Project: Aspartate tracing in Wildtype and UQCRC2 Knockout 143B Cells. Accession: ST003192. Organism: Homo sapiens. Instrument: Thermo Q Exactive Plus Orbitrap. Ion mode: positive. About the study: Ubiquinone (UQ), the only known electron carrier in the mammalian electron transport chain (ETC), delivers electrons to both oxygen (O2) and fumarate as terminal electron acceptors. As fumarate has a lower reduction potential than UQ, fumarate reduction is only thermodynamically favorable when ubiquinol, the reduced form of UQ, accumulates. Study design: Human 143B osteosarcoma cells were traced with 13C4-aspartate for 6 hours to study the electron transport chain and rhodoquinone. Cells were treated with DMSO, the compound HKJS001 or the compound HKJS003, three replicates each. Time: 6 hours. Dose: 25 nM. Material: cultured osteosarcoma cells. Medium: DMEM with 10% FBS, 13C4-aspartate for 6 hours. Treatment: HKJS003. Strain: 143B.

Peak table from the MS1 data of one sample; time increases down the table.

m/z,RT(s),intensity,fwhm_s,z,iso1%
235.205,195,3.8e4,76,-,-
185.128,195,3.3e4,38,-,-
214.180,195,2.9e4,12,-,-
223.169,197,4.3e4,80,-,-
848.513,197,3.6e4,39,-,-
222.116,197,3.1e4,15,-,-
258.196,198,1.2e5,17,-,-
227.154,198,7.3e4,150,-,-
161.107,198,5.0e4,13,-,-
217.161,198,4.9e4,10,-,-
186.221,198,4.6e4,130,-,-
165.139,198,4.3e4,9,-,-
125.096,198,4.0e4,28,-,-
117.960,198,3.8e4,6,-,-
75.094,198,3.5e4,12,-,-
199.096,198,3.2e4,9,-,-
183.070,198,2.6e4,22,-,-
355.063,200,7.5e4,20,-,-
663.452,200,4.8e4,60,-,-
274.216,200,4.3e4,87,-,-
198.112,200,3.5e4,39,-,-
209.107,201,5.6e4,34,-,-
393.297,201,5.4e4,99,-,-
444.404,201,5.0e4,19,-,-
147.076,201,4.6e4,55,-,-
760.461,201,4.1e4,74,-,-
134.071,201,3.3e4,31,-,-
233.149,201,2.9e4,12,-,-
200.143,202,7.5e4,19,-,-
225.138,202,5.6e4,13,-,-
470.420,202,3.8e4,7,-,-
168.123,202,3.7e4,38,-,-
122.071,202,3.0e4,9,-,-
217.107,202,2.7e4,22,-,-
188.092,204,2.3e5,32,-,-
130.123,204,8.0e4,114,-,-
263.081,205,1.6e5,160,-,-
154.122,205,8.2e4,180,-,-
440.357,205,4.3e4,28,-,-
137.025,205,3.9e4,34,-,-
